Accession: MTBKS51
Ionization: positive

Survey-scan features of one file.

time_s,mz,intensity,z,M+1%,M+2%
949,538.540,1.7e2,-,-,-
949,570.475,1.8e2,-,-,-
949,532.485,1.3e2,-,-,-
950,580.582,1.4e2,-,-,-
951,536.525,1.9e2,-,-,-
952,395.226,1.5e2,1,32,69
952,550.541,2.0e2,-,-,-
952,524.521,1.8e2,-,-,-
952,574.539,1.3e2,1,53,-
952,554.565,1.3e2,-,-,-
953,408.934,1.6e2,-,-,-
953,540.555,1.2e2,-,-,-
953,562.541,1.6e2,-,-,-
953,406.937,1.2e2,-,-,-
954,576.557,1.7e2,-,-,-
955,658.527,1.4e2,-,-,-
955,440.369,2.0e2,-,-,-
955,578.574,1.6e2,-,-,-
955,560.524,1.3e2,-,-,-
956,590.572,1.5e2,-,-,-
957,564.557,1.9e2,-,-,-
957,510.506,1.7e2,-,-,-
957,606.604,1.4e2,-,-,-
957,588.556,1.3e2,-,-,-
958,580.587,1.6e2,-,-,-
960,524.527,1.6e2,-,-,-
961,454.390,1.5e2,-,-,-
961,496.486,1.4e2,-,-,-
962,580.579,1.6e2,-,-,-
963,518.469,1.2e2,-,-,-
964,284.300,1.4e2,-,-,-
964,572.450,1.4e2,-,-,-
964,508.488,1.4e2,-,-,-
964,570.478,1.8e2,-,-,-
964,552.558,1.6e2,-,-,-
964,600.514,1.4e2,-,-,-
965,531.423,2.5e2,-,-,-
965,496.475,1.3e2,-,-,-
965,604.585,1.3e2,-,-,-
965,576.551,1.6e2,-,-,-
965,534.504,1.4e2,-,-,-
966,310.314,4.5e2,1,30,-
966,614.499,1.6e2,-,-,-
966,440.365,2.0e2,-,-,-
966,606.601,1.3e2,-,-,-
966,554.570,1.3e2,-,-,-
967,614.514,1.9e2,-,-,-
967,578.572,1.8e2,-,-,-
967,552.553,1.6e2,-,-,-
968,556.460,1.2e2,-,-,-
970,538.540,1.7e2,1,46,-
970,592.587,1.5e2,-,-,-
971,620.613,1.3e2,-,-,-
971,576.557,1.5e2,-,-,-
971,548.526,1.3e2,-,-,-
972,498.409,1.4e2,-,-,-
973,566.571,1.7e2,-,-,-
973,658.538,1.3e2,-,-,-
974,454.388,1.8e2,-,-,-
974,468.409,1.6e2,-,-,-
974,424.378,1.2e2,-,-,-
974,482.431,1.7e2,-,-,-
974,538.533,1.5e2,-,-,-
975,570.469,1.7e2,-,-,-
975,580.582,1.5e2,-,-,-
976,570.475,1.8e2,-,-,-
976,592.585,1.5e2,-,-,-
976,524.521,1.3e2,-,-,-
976,529.434,1.3e2,-,-,-
977,572.456,1.6e2,-,-,-
978,628.207,1.8e2,-,-,-
978,424.371,1.3e2,-,-,-
978,562.535,1.3e2,-,-,-
979,522.501,1.3e2,-,-,-
979,702.556,1.2e2,-,-,-
980,580.589,1.3e2,-,-,-
981,590.565,1.4e2,-,-,-
981,607.297,5.2e3,1,45,-
981,606.294,1.5e3,-,-,-
981,639.298,1.7e2,1,49,-
981,1212.591,1.4e2,-,-,-
981,608.621,1.3e2,-,-,-
982,1213.604,3.3e2,1,71,31
982,655.289,1.8e2,1,46,25
982,629.286,1.7e2,-,-,-
982,614.503,1.6e2,-,-,-
982,606.601,1.4e2,-,-,-
982,610.308,1.4e2,-,-,-
982,608.613,1.3e2,-,-,-
984,920.708,1.3e2,1,63,-
984,512.422,1.2e2,-,-,-
985,876.679,2.0e2,1,47,28
985,566.569,1.5e2,-,-,-
985,881.636,1.2e2,-,-,-
986,592.584,1.4e2,-,-,-
986,438.394,1.3e2,-,-,-
987,440.372,2.3e2,-,-,-
987,498.413,1.5e2,-,-,-
987,837.608,1.3e2,-,-,-
987,424.375,1.4e2,-,-,-
988,101.072,4.1e2,-,-,-
988,832.654,2.4e2,1,54,-
989,788.624,3.4e2,1,44,26
989,440.367,2.2e2,-,-,-
989,424.377,1.5e2,-,-,-
990,744.598,3.6e2,-,-,-
991,578.562,1.4e2,-,-,-
991,445.335,1.2e2,-,-,-
991,745.601,1.9e2,-,-,-
991,749.556,1.3e2,-,-,-
992,572.460,1.8e2,-,-,-
992,700.572,4.2e2,1,47,36
993,658.531,1.8e2,1,62,-
994,447.325,3.1e2,-,-,-
994,656.547,4.2e2,1,49,-
994,566.566,1.4e2,-,-,-
995,556.460,1.5e2,-,-,-
996,617.498,1.7e2,-,-,-
996,526.448,1.5e2,-,-,-
996,512.419,1.3e2,-,-,-
996,454.383,1.6e2,-,-,-
997,612.518,4.0e2,1,47,52
997,573.452,1.6e2,-,-,-
997,482.424,1.6e2,-,-,-
997,606.594,1.2e2,-,-,-
998,568.491,3.5e2,1,47,-
998,524.466,2.7e2,-,-,-
999,570.477,2.0e2,-,-,-
999,592.590,1.4e2,-,-,-
1000,525.470,1.8e2,-,-,-
1000,480.438,1.7e2,-,-,-
1000,494.458,1.3e2,-,-,-
1000,550.531,1.3e2,-,-,-
1000,529.432,2.1e2,-,-,-
1000,441.365,1.5e2,-,-,-
1000,410.357,1.4e2,-,-,-
1000,580.590,1.4e2,-,-,-
1001,485.393,2.2e2,1,35,-
1001,436.391,1.3e2,-,-,-
1002,391.285,1.7e3,-,-,-
1002,803.561,3.1e2,1,55,-
1002,279.163,2.6e2,-,-,-
1002,392.293,6.1e2,-,-,-
1002,413.273,5.5e2,1,30,-
1002,149.025,5.0e2,1,11,-
1002,167.038,1.6e2,-,-,-
1003,578.568,1.3e2,-,-,-
1003,371.318,3.0e2,-,-,-
1003,393.307,2.8e2,-,-,-
1004,580.581,1.5e2,-,-,-
1005,568.483,1.4e2,-,-,-
1005,468.408,1.3e2,-,-,-
1006,529.440,1.8e2,-,-,-
1006,610.195,1.5e3,1,61,44
1007,624.214,2.4e2,1,54,47
1008,700.588,1.2e2,-,-,-
1009,552.547,1.2e2,-,-,-
1009,594.593,1.4e2,-,-,-
1010,529.430,1.5e2,-,-,-
1010,572.461,1.7e2,-,-,-
1011,556.468,1.2e2,-,-,-
1011,548.517,1.2e2,-,-,-
1012,498.412,1.4e2,-,-,-
1012,586.497,1.3e2,-,-,-
1013,702.553,1.4e2,-,-,-
1013,578.564,1.4e2,-,-,-
1013,604.580,1.4e2,-,-,-
1013,600.503,1.3e2,-,-,-
1014,550.536,1.4e2,-,-,-
1014,700.574,1.3e2,-,-,-
1015,658.536,1.9e2,-,-,-
1015,531.455,1.4e2,-,-,-
1016,618.595,1.2e2,-,-,-
1017,536.172,2.4e3,1,57,40
1017,519.151,1.2e2,1,46,43
1017,572.471,1.7e2,-,-,-
1017,550.194,1.6e2,-,-,-
1017,445.335,1.3e2,-,-,-
1018,566.570,1.3e2,-,-,-
1018,566.560,1.3e2,-,-,-
1019,764.546,7.6e2,1,55,18
1019,769.504,4.1e2,1,51,-
1019,778.565,1.8e2,1,58,-
1019,529.438,1.4e2,-,-,-
1019,738.492,1.3e2,-,-,-
1020,764.550,6.9e2,1,61,20
1022,702.226,2.0e2,-,-,-
1022,620.614,1.4e2,-,-,-
1023,340.357,1.9e2,-,-,-
1023,441.366,1.3e2,-,-,-
1023,700.584,1.3e2,-,-,-
1023,339.349,1.2e3,-,-,-
1023,675.688,5.0e2,1,66,20
1023,484.393,2.8e2,-,-,-
1023,548.511,1.4e2,-,-,-
1023,560.513,1.3e2,-,-,-
1023,321.319,1.3e2,-,-,-
1024,614.514,2.4e2,-,-,-
1024,340.362,1.8e2,-,-,-
1024,228.200,1.7e2,-,-,-
